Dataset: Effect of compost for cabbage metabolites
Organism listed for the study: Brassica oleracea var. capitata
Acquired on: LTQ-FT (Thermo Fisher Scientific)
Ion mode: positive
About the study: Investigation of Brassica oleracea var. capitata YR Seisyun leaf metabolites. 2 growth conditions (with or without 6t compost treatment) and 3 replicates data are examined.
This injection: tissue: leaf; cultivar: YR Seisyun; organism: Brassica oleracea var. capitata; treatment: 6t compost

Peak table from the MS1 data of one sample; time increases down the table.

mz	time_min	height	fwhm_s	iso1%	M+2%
379.033	52.97	8.8e3	9	-	-
1139.734	52.97	8.6e3	23	-	-
727.302	52.97	8.6e3	28	-	-
810.455	52.97	6.8e3	13	-	-
778.511	52.99	2.1e4	8	-	-
641.271	52.99	1.4e4	58	-	-
700.573	52.99	1.3e4	25	-	-
1124.797	52.99	1.2e4	68	-	-
810.940	52.99	1.1e4	9	58	-
716.230	52.99	1.1e4	33	-	-
235.186	52.99	1.1e4	36	-	-
610.306	52.99	8.6e3	22	-	-
638.501	52.99	7.2e3	8	-	-
381.035	53.02	3.9e4	9	-	-
1126.734	53.02	9.6e3	12	-	-
1123.825	53.02	8.9e3	17	-	-
880.629	53.02	8.1e3	8	-	-
818.414	53.04	1.3e4	33	-	-
311.995	53.04	1.2e4	20	-	-
1119.651	53.04	1.0e4	9	-	-
770.579	53.04	8.6e3	20	-	-
1231.247	53.04	6.8e3	8	-	-
702.214	53.07	4.2e4	188	42	-
430.371	53.07	2.3e4	66	-	-
377.046	53.07	1.4e4	16	-	-
1125.762	53.07	1.3e4	20	-	-
1126.623	53.07	1.1e4	39	-	-
223.543	53.07	9.9e3	22	-	-
562.845	53.07	8.4e3	25	-	-
726.299	53.10	2.5e4	42	-	-
852.249	53.10	9.6e3	20	-	-
494.120	53.10	8.6e3	16	-	-
236.186	53.12	1.6e4	9	-	-
1332.643	53.12	7.9e3	17	-	-
728.351	53.12	7.9e3	12	-	-
729.369	53.15	1.4e4	52	-	-
496.117	53.15	9.2e3	73	-	-
817.660	53.17	4.2e4	54	-	-
117.590	53.17	1.5e4	64	-	-
816.613	53.17	1.4e4	43	-	-
569.830	53.17	8.6e3	20	-	-
726.391	53.20	3.3e4	108	-	-
363.181	53.20	2.6e4	58	-	-
644.592	53.20	1.2e4	65	-	-
1383.401	53.20	9.4e3	16	-	-
1126.607	53.20	7.8e3	9	-	-
378.018	53.23	1.6e4	42	-	-
1123.507	53.23	1.4e4	32	-	-
628.499	53.23	1.4e4	21	-	-
1142.660	53.25	2.1e4	113	-	-
363.174	53.25	1.7e4	128	-	-
1139.574	53.25	1.6e4	113	-	-
269.811	53.25	1.1e4	14	-	-
1444.403	53.25	9.8e3	13	-	-
378.048	53.25	6.9e3	11	-	-
796.594	53.28	1.5e4	31	74	-
625.276	53.30	1.8e4	65	-	-
562.328	53.30	1.7e4	211	-	-
822.538	53.30	1.5e4	13	-	-
818.664	53.30	1.1e4	51	-	-
561.842	53.33	4.1e4	301	-	-
309.997	53.33	2.8e4	27	-	-
811.402	53.33	2.0e4	29	-	-
363.164	53.33	8.0e3	27	-	-
727.395	53.36	1.7e4	84	-	-
827.492	53.36	1.7e4	14	-	-
1090.519	53.36	6.8e3	11	-	-
235.161	53.36	6.7e3	38	-	-
726.343	53.38	3.9e4	44	64	29
363.171	53.41	2.0e4	113	50	-
359.750	53.41	1.5e4	34	-	-
539.618	53.41	1.4e4	14	-	-
816.640	53.41	1.4e4	59	76	-
1085.696	53.41	1.1e4	37	-	-
359.741	53.41	1.1e4	42	-	-
363.189	53.41	1.1e4	40	-	-
1106.671	53.44	3.6e4	175	42	-
609.270	53.44	3.4e4	21	-	-
1218.776	53.44	1.9e4	132	-	-
561.861	53.44	1.8e4	248	-	-
838.639	53.44	1.5e4	56	-	-
215.850	53.44	1.4e4	20	-	-
1139.694	53.44	1.3e4	16	-	-
1015.502	53.44	1.2e4	10	-	-
609.238	53.44	9.6e3	39	-	-
982.646	53.46	1.2e4	15	-	-
780.554	53.46	1.1e4	53	-	-
188.019	53.49	2.9e4	8	-	-
1124.797	53.49	1.0e4	49	-	-
374.569	53.49	8.6e3	8	-	-
497.111	53.52	1.7e4	85	-	-
1066.642	53.52	1.1e4	35	-	-
925.272	53.52	1.0e4	25	-	-
1126.766	53.52	7.7e3	6	-	-
726.287	53.52	7.3e3	12	-	-
493.117	53.55	4.6e4	135	-	-
1123.535	53.55	3.0e4	47	-	-
189.018	53.55	1.7e4	52	-	-
235.174	53.55	1.6e4	103	-	-
378.018	53.55	1.5e4	13	-	-
742.355	53.55	1.0e4	43	-	-
810.938	53.55	9.6e3	73	-	-
376.051	53.55	9.1e3	29	-	-
1125.543	53.55	7.8e3	21	-	-
125.347	53.55	7.4e3	20	-	-
539.612	53.57	1.3e4	17	-	-
304.645	53.57	7.8e3	13	-	-
308.000	53.60	4.2e4	31	-	-
236.182	53.60	3.6e4	7	-	-
223.543	53.60	1.0e4	15	-	-
189.020	53.60	8.3e3	15	-	-
628.170	53.60	6.7e3	8	-	-
117.589	53.63	1.5e4	45	-	-
818.915	53.63	1.4e4	43	-	-
672.526	53.63	9.8e3	13	-	-
379.048	53.63	7.9e3	20	-	-
1140.734	53.63	6.6e3	18	-	-
726.408	53.65	9.4e3	39	-	-
852.250	53.65	8.8e3	17	-	-
727.303	53.65	8.7e3	16	-	-
382.029	53.68	3.2e4	78	-	-
363.184	53.68	1.7e4	39	-	-
562.363	53.68	1.1e4	69	-	-
725.495	53.68	7.5e3	21	-	-
926.270	53.71	1.0e4	25	-	-
376.051	53.71	6.6e3	8	-	-
309.998	53.74	2.8e4	53	-	-
824.536	53.74	1.2e4	12	-	-
304.636	53.74	9.5e3	76	-	-
825.556	53.77	2.4e4	20	-	-
1000.287	53.77	1.1e4	27	-	-
599.409	53.79	1.2e4	13	-	-
1139.730	53.79	8.9e3	53	-	-
363.189	53.79	8.6e3	12	-	-
824.507	53.79	6.8e3	13	-	-
188.020	53.82	2.6e4	8	-	-
640.515	53.82	1.8e4	23	52	-
628.498	53.82	1.3e4	23	-	-
610.296	53.82	1.1e4	45	-	-
810.437	53.82	1.0e4	131	-	-
824.553	53.85	3.8e4	20	-	-
540.947	53.85	2.9e4	18	-	-
562.320	53.85	1.7e4	68	-	-
1139.617	53.85	1.7e4	12	-	-
829.507	53.85	1.3e4	20	-	-
266.232	53.85	1.2e4	40	-	-
1060.681	53.85	8.6e3	17	-	-
1140.700	53.85	7.5e3	7	-	-
188.019	53.88	2.7e4	20	-	-
851.253	53.88	1.5e4	63	-	-
1495.764	53.90	1.8e4	64	-	-
828.656	53.90	1.1e4	24	-	-
235.185	53.93	1.3e4	35	-	-
1443.406	53.96	6.7e3	17	-	-
363.164	53.96	6.7e3	8	-	-
308.000	53.99	3.4e4	25	-	-
1125.614	53.99	2.7e4	223	29	-
363.181	53.99	1.8e4	56	-	-
189.018	53.99	1.7e4	23	-	-
1015.500	53.99	1.2e4	39	-	-
1123.824	53.99	6.9e3	25	-	-
1119.655	54.02	1.1e4	63	-	-
609.238	54.02	9.7e3	63	-	-
742.355	54.02	9.4e3	22	-	-
1123.430	54.02	8.8e3	13	-	-
924.271	54.04	1.4e4	71	-	-
188.020	54.07	2.5e4	12	-	-
376.022	54.07	1.9e4	43	-	-
378.018	54.07	1.3e4	20	-	-
630.192	54.07	7.9e3	15	-	-
374.569	54.10	1.1e4	24	-	-
584.473	54.10	1.0e4	28	-	-
1123.506	54.10	9.3e3	10	-	-
609.315	54.10	6.9e3	22	-	-
561.818	54.13	2.3e4	63	-	-
266.232	54.13	1.6e4	17	-	-
812.421	54.16	7.9e3	19	-	-
610.307	54.19	7.6e3	34	-	-
382.037	54.19	6.7e3	29	-	-
188.018	54.21	2.6e4	77	-	-
726.343	54.21	2.4e4	23	-	-
1384.397	54.24	1.6e4	19	58	-
1219.781	54.27	1.3e4	11	-	-
716.567	54.30	2.1e4	22	-	-
540.447	54.30	1.3e4	31	-	-
1184.673	54.30	1.3e4	32	163	-
269.808	54.30	1.1e4	18	-	-
1121.731	54.30	7.9e3	14	-	-
266.232	54.33	1.7e4	24	-	-
189.019	54.33	1.2e4	21	-	-
1126.551	54.33	9.1e3	16	-	-
374.543	54.33	7.0e3	11	-	-
766.581	54.33	6.9e3	25	-	-
587.467	54.36	4.2e4	25	46	-
1357.795	54.36	2.4e4	25	89	48
787.477	54.36	1.4e4	24	-	-
376.021	54.36	1.4e4	11	-	-
378.018	54.36	9.7e3	13	-	-
780.565	54.36	8.9e3	25	-	-
766.532	54.39	2.2e4	23	61	-
866.599	54.39	1.4e4	27	-	-
307.994	54.39	6.9e3	27	-	-
768.553	54.42	2.3e4	27	-	-
766.566	54.42	1.5e4	31	-	-
771.487	54.42	9.6e3	23	-	-
374.904	54.42	8.0e3	18	-	-
771.464	54.42	7.8e3	23	-	-
282.279	54.45	2.8e4	13	-	-
1123.825	54.45	6.9e3	23	-	-
931.541	54.48	1.5e4	18	-	-
1066.641	54.48	8.3e3	51	-	-
562.846	54.51	9.5e3	79	-	-
926.585	54.54	3.5e4	18	63	27
309.997	54.54	2.3e4	13	-	-
808.558	54.54	1.5e4	13	40	-
377.047	54.54	1.1e4	29	-	-
926.530	54.54	7.4e3	16	-	-
1126.623	54.54	7.1e3	11	-	-
702.234	54.54	6.7e3	18	-	-
376.021	54.57	1.8e4	7	-	-
1123.508	54.57	1.2e4	26	-	-
1118.765	54.57	9.2e3	14	-	-
1373.379	54.57	8.5e3	37	-	-
778.230	54.57	7.1e3	11	-	-
237.187	54.61	1.2e4	13	-	-
311.994	54.61	9.7e3	12	-	-
452.394	54.61	9.5e3	16	-	-
1140.733	54.61	7.5e3	25	-	-
308.000	54.67	3.4e4	34	-	-
235.165	54.67	3.1e4	21	14	-
188.020	54.67	2.6e4	12	-	-
1125.546	54.67	9.2e3	46	-	-
1016.497	54.67	8.8e3	12	-	-
1121.735	54.67	7.2e3	19	-	-
925.272	54.72	1.3e4	35	-	-
1383.397	54.72	1.1e4	53	-	-
374.569	54.72	9.9e3	24	-	-
1102.773	54.72	8.9e3	17	-	-
630.191	54.75	1.1e4	32	-	-
844.672	54.75	9.9e3	22	-	-
1443.406	54.75	9.7e3	23	-	-
773.598	54.75	9.0e3	21	-	-
125.347	54.75	7.7e3	12	-	-
1372.380	54.78	1.4e4	79	-	-
266.232	54.78	1.4e4	12	-	-
382.029	54.81	3.4e4	28	-	-
842.625	54.81	1.1e4	21	53	-
726.343	54.84	1.9e4	17	-	-
843.676	54.87	3.8e4	28	81	-
865.658	54.87	1.2e4	10	87	-
541.281	54.87	9.8e3	17	-	-
772.594	54.89	1.7e4	28	-	-
1384.397	54.89	1.2e4	7	74	-
236.187	54.89	7.1e3	15	-	-
852.250	54.92	1.2e4	22	-	-
842.654	54.92	9.8e3	28	-	-
117.591	54.92	7.4e3	17	-	-
934.648	54.95	2.9e4	12	44	-
864.654	54.95	1.8e4	17	-	-
189.015	55.04	3.4e4	13	-	-
379.034	55.04	3.1e4	28	-	-
469.354	55.04	2.7e4	15	-	-
359.750	55.04	2.3e4	8	-	-
470.357	55.04	2.0e4	15	-	-
117.589	55.04	2.0e4	56	-	-
235.169	55.04	9.2e3	20	-	-
188.017	55.06	4.5e4	13	-	-
189.018	55.06	4.4e4	8	-	-
641.271	55.06	4.3e4	23	-	-
188.018	55.06	3.7e4	11	-	-
834.408	55.06	3.4e4	20	-	-
304.646	55.06	3.3e4	10	-	-
309.003	55.06	3.1e4	6	-	-
188.021	55.06	2.5e4	10	-	-
405.201	55.06	2.0e4	42	-	-
540.964	55.06	1.9e4	6	-	-
189.017	55.06	1.9e4	26	-	-
117.590	55.06	1.9e4	21	-	-
117.590	55.06	1.7e4	15	-	-
117.591	55.06	9.8e3	62	-	-
811.876	55.09	2.5e4	22	-	-
203.096	55.09	1.3e4	6	-	-
608.776	55.09	7.9e3	12	-	-
1495.755	55.11	1.8e4	30	-	-
405.219	55.11	1.4e4	8	-	-
818.898	55.11	1.4e4	18	-	-
1080.889	55.14	3.5e4	19	-	-
819.416	55.14	2.6e4	22	-	-
812.919	55.16	1.1e4	23	-	-
1081.221	55.19	3.1e4	11	-	-
312.998	55.19	2.9e4	6	-	-
1080.219	55.19	2.0e4	18	205	-
1115.556	55.21	3.9e4	31	-	-
311.992	55.21	3.7e4	8	-	-
405.447	55.21	3.6e4	14	-	-
311.988	55.21	2.6e4	23	-	-
154.997	55.21	1.8e4	6	-	-
153.998	55.21	1.6e4	12	-	-
553.261	55.21	1.4e4	14	-	-
307.989	55.21	1.3e4	8	-	-
834.390	55.21	1.1e4	8	-	-
265.953	55.24	2.4e4	8	-	-
267.950	55.24	2.1e4	8	-	-
154.997	55.24	1.0e4	34	-	-
405.451	55.29	2.4e4	25	-	-
535.271	55.29	2.3e4	12	-	-
305.136	55.29	1.7e4	23	-	-
818.870	55.29	1.3e4	8	-	-
550.852	55.29	1.2e4	12	-	-
608.266	55.29	1.2e4	38	-	-
1103.640	55.29	1.1e4	17	-	-
541.617	55.29	9.8e3	12	-	-
834.865	55.29	8.6e3	18	-	-
405.196	55.32	3.9e4	28	-	-
608.274	55.32	1.5e4	9	-	-
1101.767	55.32	1.4e4	25	95	-
1116.056	55.34	2.8e4	17	-	-
379.038	55.34	2.6e4	7	-	-
304.646	55.34	2.6e4	21	-	-
818.396	55.34	2.2e4	20	-	-
153.998	55.34	1.8e4	11	-	-
154.001	55.34	1.7e4	17	-	-
812.404	55.34	1.3e4	12	-	-
308.977	55.34	1.1e4	35	-	-
154.998	55.34	1.0e4	26	-	-
405.219	55.34	9.1e3	11	-	-
625.250	55.34	8.6e3	20	-	-
642.275	55.34	8.4e3	9	-	-
310.007	55.34	8.2e3	12	-	-
1102.636	55.42	1.7e4	17	-	-
610.241	55.42	1.1e4	11	-	-
1101.558	55.42	6.7e3	12	-	-
610.273	55.47	3.6e4	14	-	-
821.408	55.47	1.4e4	26	-	-
265.949	55.47	1.2e4	6	-	-
819.917	55.47	1.0e4	20	-	-
267.946	55.47	7.8e3	14	-	-
818.897	55.50	1.2e4	6	-	-
310.994	55.50	1.1e4	8	-	-
223.543	55.50	1.0e4	12	-	-
223.541	55.50	7.1e3	12	-	-
609.341	55.50	6.8e3	11	-	-
154.001	55.55	2.0e4	14	-	-
154.001	55.60	3.7e4	6	-	-
405.211	55.60	3.5e4	12	-	-
1101.626	55.60	3.3e4	43	-	-
405.461	55.60	3.0e4	11	-	-
309.986	55.60	2.0e4	8	-	-
154.999	55.60	1.8e4	23	-	-
269.948	55.60	1.7e4	15	-	-
610.240	55.60	1.5e4	8	-	-
810.477	55.60	1.5e4	11	-	-
405.220	55.60	1.3e4	9	-	-
405.470	55.60	1.1e4	9	-	-
381.036	55.60	9.7e3	9	-	-
235.173	55.60	9.1e3	9	-	-
810.286	55.60	9.1e3	26	-	-
562.345	55.60	7.8e3	9	-	-
611.273	55.60	6.6e3	26	-	-
307.989	55.73	1.1e4	24	-	-
818.396	55.75	1.6e4	8	74	-
269.948	55.75	1.5e4	9	-	-
1080.220	55.75	1.3e4	8	-	-
376.030	55.75	1.0e4	40	-	-
829.892	55.75	1.0e4	12	-	-
307.989	55.83	1.2e4	6	-	-
608.266	55.85	6.8e3	6	-	-
379.038	55.91	1.5e4	51	-	-
309.986	55.91	1.1e4	14	-	-
269.948	55.93	1.4e4	17	-	-
405.461	56.04	1.8e4	17	-	-
1335.873	56.07	7.5e3	42	-	-
380.032	56.09	3.2e4	39	24	-
153.998	56.09	1.7e4	8	-	-
1081.221	56.09	1.2e4	25	-	-
154.997	56.09	9.1e3	31	-	-
810.977	56.09	8.3e3	17	-	-
810.340	56.12	4.5e4	22	32	-
812.422	56.12	2.9e4	36	-	-
551.352	56.12	2.9e4	26	-	-
541.282	56.12	2.6e4	26	-	-
307.989	56.12	1.9e4	9	-	-
579.271	56.12	1.5e4	23	-	-
309.986	56.12	1.5e4	9	-	-
811.459	56.12	1.3e4	25	-	-
610.240	56.12	1.2e4	28	-	-
405.451	56.12	1.2e4	19	-	-
154.998	56.12	1.2e4	17	-	-
405.219	56.12	9.9e3	17	-	-
497.747	56.12	8.9e3	6	-	-
810.825	56.12	8.7e3	31	-	-
819.919	56.12	8.4e3	11	-	-
642.276	56.12	7.9e3	20	-	-
155.000	56.12	7.9e3	9	-	-
818.333	56.12	7.3e3	11	-	-
545.944	56.12	7.1e3	19	-	-
154.001	56.14	2.2e4	5	-	-
154.999	56.14	2.0e4	8	-	-
311.992	56.17	2.4e4	26	-	-
818.395	56.17	1.1e4	14	-	-
